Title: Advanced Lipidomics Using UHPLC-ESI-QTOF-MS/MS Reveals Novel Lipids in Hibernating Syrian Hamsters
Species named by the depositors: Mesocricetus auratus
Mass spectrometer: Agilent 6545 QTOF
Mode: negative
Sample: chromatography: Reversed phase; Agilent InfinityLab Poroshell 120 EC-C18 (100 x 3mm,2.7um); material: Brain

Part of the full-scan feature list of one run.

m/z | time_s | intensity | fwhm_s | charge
639.539 | 303 | 2.7e3 | 7 | 1
411.347 | 303 | 1.7e3 | 42 | -
631.489 | 303 | 8.9e2 | 7 | -
622.443 | 303 | 6.1e2 | 5 | 1
659.513 | 303 | 6.5e2 | 5 | -
619.468 | 304 | 1.2e3 | 8 | -
433.331 | 304 | 7.0e2 | 6 | -
918.596 | 304 | 7.7e2 | 6 | -
520.351 | 304 | 6.0e2 | 34 | -
641.570 | 305 | 1.3e3 | 4 | 1
615.494 | 305 | 6.8e2 | 8 | -
96.960 | 305 | 6.0e2 | 16 | -
607.421 | 305 | 1.0e3 | 4 | 1
447.294 | 305 | 7.3e2 | 4 | -
806.551 | 305 | 6.4e2 | 11 | -
669.603 | 305 | 1.4e3 | 4 | 1
769.501 | 305 | 8.6e2 | 4 | -
469.295 | 306 | 1.5e3 | 37 | -
431.335 | 306 | 1.0e3 | 4 | -
758.533 | 306 | 1.2e3 | 8 | -
451.337 | 306 | 8.5e2 | 4 | -
822.546 | 306 | 6.6e2 | 8 | 1
519.347 | 306 | 1.7e3 | 32 | -
513.354 | 307 | 6.8e2 | 4 | -
211.062 | 307 | 9.9e2 | 2 | -
384.357 | 307 | 6.1e2 | 2 | -
828.619 | 308 | 9.0e2 | 5 | -
512.354 | 308 | 8.1e2 | 5 | -
576.499 | 308 | 8.2e2 | 4 | -
639.495 | 308 | 1.9e3 | 4 | -
662.515 | 309 | 1.1e3 | 4 | 1
561.415 | 309 | 7.0e2 | 4 | 1
405.285 | 309 | 5.9e2 | 40 | -
753.505 | 309 | 5.8e2 | 6 | -
690.493 | 309 | 8.9e2 | 3 | 1
876.591 | 309 | 7.5e2 | 14 | -
612.475 | 309 | 7.5e2 | 4 | 1
425.363 | 310 | 2.5e3 | 41 | -
640.498 | 310 | 9.9e2 | 3 | -
120.039 | 310 | 6.4e2 | 10 | -
771.483 | 310 | 6.9e2 | 6 | -
537.378 | 310 | 6.0e2 | 4 | -
852.587 | 310 | 1.7e3 | 5 | -
875.462 | 310 | 8.9e2 | 3 | 1
1080.593 | 310 | 6.5e2 | 5 | 1
916.588 | 311 | 2.6e3 | 7 | 1
998.591 | 311 | 1.2e3 | 6 | 1
1096.589 | 311 | 7.6e2 | 5 | 1
932.583 | 311 | 3.3e3 | 5 | 1
1014.586 | 311 | 1.9e3 | 4 | 1
461.362 | 312 | 1.0e3 | 6 | -
903.605 | 312 | 7.1e2 | 5 | -
902.602 | 313 | 1.3e3 | 4 | -
513.335 | 314 | 3.6e3 | 4 | 1
922.629 | 314 | 6.6e2 | 6 | 1
239.067 | 314 | 8.6e2 | 9 | -
522.277 | 314 | 5.8e2 | 12 | -
749.519 | 315 | 8.1e2 | 20 | -
820.532 | 315 | 6.1e2 | 14 | 1
748.513 | 315 | 9.2e2 | 6 | -
1064.031 | 315 | 6.4e2 | 4 | -
774.528 | 316 | 9.9e2 | 15 | -
914.573 | 316 | 9.4e2 | 10 | -
732.519 | 317 | 9.5e2 | 7 | -
832.570 | 317 | 3.8e3 | 8 | 1
860.599 | 317 | 1.3e3 | 8 | 1
775.526 | 317 | 5.9e2 | 18 | -
517.298 | 318 | 9.4e2 | 11 | 1
199.170 | 318 | 6.1e2 | 11 | -
353.334 | 318 | 7.4e2 | 4 | -
804.538 | 319 | 6.5e2 | 10 | -
397.368 | 319 | 6.3e2 | 14 | -
917.538 | 320 | 6.5e2 | 5 | 1
167.975 | 320 | 6.0e2 | 11 | -
168.972 | 320 | 1.3e3 | 12 | -
338.306 | 320 | 7.7e2 | 4 | -
996.575 | 320 | 6.0e2 | 3 | 1
485.363 | 320 | 9.0e2 | 4 | 1
521.274 | 321 | 1.6e3 | 35 | -
715.972 | 322 | 9.1e2 | 47 | -
949.475 | 322 | 9.0e2 | 4 | 2
938.484 | 323 | 1.7e3 | 4 | 2
116.972 | 323 | 6.5e2 | 9 | -
941.003 | 323 | 2.3e3 | 169 | -
759.536 | 323 | 8.1e2 | 8 | 1
394.318 | 324 | 7.3e2 | 3 | -
121.029 | 324 | 1.0e3 | 2 | -
126.058 | 324 | 6.7e2 | 3 | -
127.076 | 324 | 6.2e2 | 12 | -
758.533 | 324 | 1.6e3 | 10 | -
794.511 | 324 | 5.9e2 | 6 | -
393.317 | 325 | 6.4e2 | 45 | -
571.415 | 325 | 1.3e3 | 4 | 1
634.410 | 325 | 7.7e2 | 4 | 1
1041.486 | 325 | 5.8e2 | 8 | -
999.481 | 325 | 1.7e3 | 10 | -
1542.849 | 325 | 7.8e2 | 4 | 1
1052.475 | 325 | 7.4e2 | 10 | -
295.227 | 325 | 5.9e2 | 3 | -
1062.465 | 326 | 6.1e2 | 6 | 2
636.520 | 326 | 9.9e2 | 4 | 1
1000.484 | 326 | 1.1e3 | 9 | 1
1040.482 | 326 | 9.7e2 | 10 | 2
639.494 | 327 | 9.1e2 | 4 | -
369.301 | 327 | 6.7e2 | 14 | -
582.368 | 327 | 5.9e2 | 16 | -
747.515 | 327 | 8.2e2 | 6 | -
703.491 | 328 | 1.1e3 | 6 | -
470.278 | 328 | 2.4e3 | 55 | -
660.426 | 328 | 6.4e2 | 6 | -
742.538 | 329 | 1.1e3 | 5 | -
426.366 | 329 | 7.8e2 | 22 | -
731.520 | 329 | 7.1e2 | 6 | -
597.430 | 329 | 1.4e3 | 4 | -
142.020 | 329 | 6.6e2 | 3 | -
299.258 | 329 | 6.5e2 | 6 | -
253.082 | 329 | 6.5e2 | 15 | -
904.617 | 330 | 6.8e2 | 6 | 1
743.539 | 330 | 6.3e2 | 6 | -
469.294 | 330 | 1.3e3 | 9 | -
1011.475 | 330 | 1.0e3 | 6 | -
756.519 | 330 | 6.7e2 | 17 | 1
132.923 | 330 | 6.4e2 | 24 | -
959.483 | 330 | 2.1e3 | 5 | -
969.471 | 330 | 1.5e3 | 9 | 2
1010.974 | 331 | 1.4e3 | 4 | 1
127.054 | 331 | 1.8e3 | 21 | -
999.983 | 331 | 1.7e3 | 10 | -
959.984 | 331 | 1.2e3 | 4 | -
126.058 | 331 | 7.5e2 | 7 | -
1021.463 | 331 | 7.1e2 | 5 | 2
958.480 | 331 | 3.6e3 | 5 | 2
970.474 | 331 | 7.8e2 | 10 | 2
899.528 | 331 | 6.9e2 | 3 | 1
117.019 | 331 | 6.0e2 | 7 | -
902.602 | 331 | 6.8e2 | 5 | 1
823.531 | 331 | 5.9e2 | 6 | -
497.339 | 332 | 1.4e3 | 4 | 1
1010.472 | 332 | 1.1e3 | 6 | -
1051.473 | 332 | 9.6e2 | 6 | 2
99.023 | 332 | 9.0e2 | 9 | -
729.506 | 332 | 7.9e2 | 9 | -
752.495 | 332 | 7.6e2 | 5 | 1
939.463 | 332 | 6.3e2 | 5 | 1
376.285 | 332 | 1.0e3 | 5 | 1
87.045 | 332 | 1.2e3 | 7 | -
822.529 | 332 | 1.2e3 | 6 | -
833.572 | 332 | 8.4e2 | 6 | -
832.570 | 334 | 1.6e3 | 6 | -
459.368 | 334 | 1.4e3 | 5 | 1
820.524 | 335 | 1.9e3 | 5 | 1
142.019 | 335 | 5.9e2 | 6 | -
485.384 | 336 | 1.0e3 | 4 | -
89.024 | 336 | 9.2e2 | 4 | -
99.971 | 337 | 1.2e3 | 22 | -
517.298 | 337 | 7.1e2 | 31 | -
878.611 | 338 | 8.0e2 | 11 | 1
734.913 | 340 | 1.7e3 | 4 | 2
439.378 | 340 | 1.6e3 | 46 | -
180.975 | 340 | 7.0e2 | 13 | -
775.915 | 340 | 6.9e2 | 6 | 2
799.531 | 341 | 6.1e2 | 5 | -
96.960 | 341 | 6.4e2 | 4 | -
798.527 | 341 | 1.3e3 | 5 | -
442.390 | 341 | 6.9e2 | 4 | -
102.932 | 342 | 5.9e2 | 36 | -
469.297 | 342 | 1.0e3 | 6 | -
102.965 | 343 | 6.3e2 | 10 | -
997.012 | 343 | 8.5e2 | 6 | -
1109.038 | 344 | 1.2e3 | 5 | -
782.532 | 344 | 9.8e2 | 4 | -
142.020 | 344 | 6.7e2 | 13 | -
477.357 | 345 | 6.0e2 | 6 | -
468.406 | 345 | 1.4e3 | 4 | -
783.537 | 345 | 6.7e2 | 3 | -
1109.540 | 345 | 1.1e3 | 5 | 1
1098.048 | 346 | 1.2e3 | 5 | 2
862.616 | 346 | 1.1e3 | 5 | -
469.292 | 346 | 1.0e3 | 1 | -
1110.041 | 346 | 7.5e2 | 4 | 2
1150.540 | 346 | 6.5e2 | 4 | 2
742.538 | 346 | 1.2e3 | 7 | 1
499.379 | 347 | 1.3e3 | 3 | 1
469.296 | 349 | 1.0e3 | 7 | -
881.518 | 349 | 1.5e3 | 5 | -
182.970 | 349 | 5.9e2 | 35 | -
482.298 | 350 | 7.8e2 | 17 | -
312.171 | 350 | 5.9e2 | 17 | -
882.521 | 350 | 9.5e2 | 5 | 1
1077.544 | 351 | 3.0e3 | 5 | 1
1088.033 | 351 | 1.8e3 | 6 | 2
1078.046 | 351 | 1.7e3 | 6 | -
1129.536 | 351 | 1.1e3 | 5 | -
807.502 | 351 | 7.7e2 | 6 | 1
919.645 | 351 | 7.2e2 | 6 | -
1077.042 | 351 | 2.8e3 | 5 | -
1129.035 | 351 | 9.0e2 | 5 | 1
892.626 | 352 | 7.7e2 | 9 | -
857.654 | 352 | 1.6e3 | 8 | -
638.536 | 352 | 1.6e3 | 5 | 1
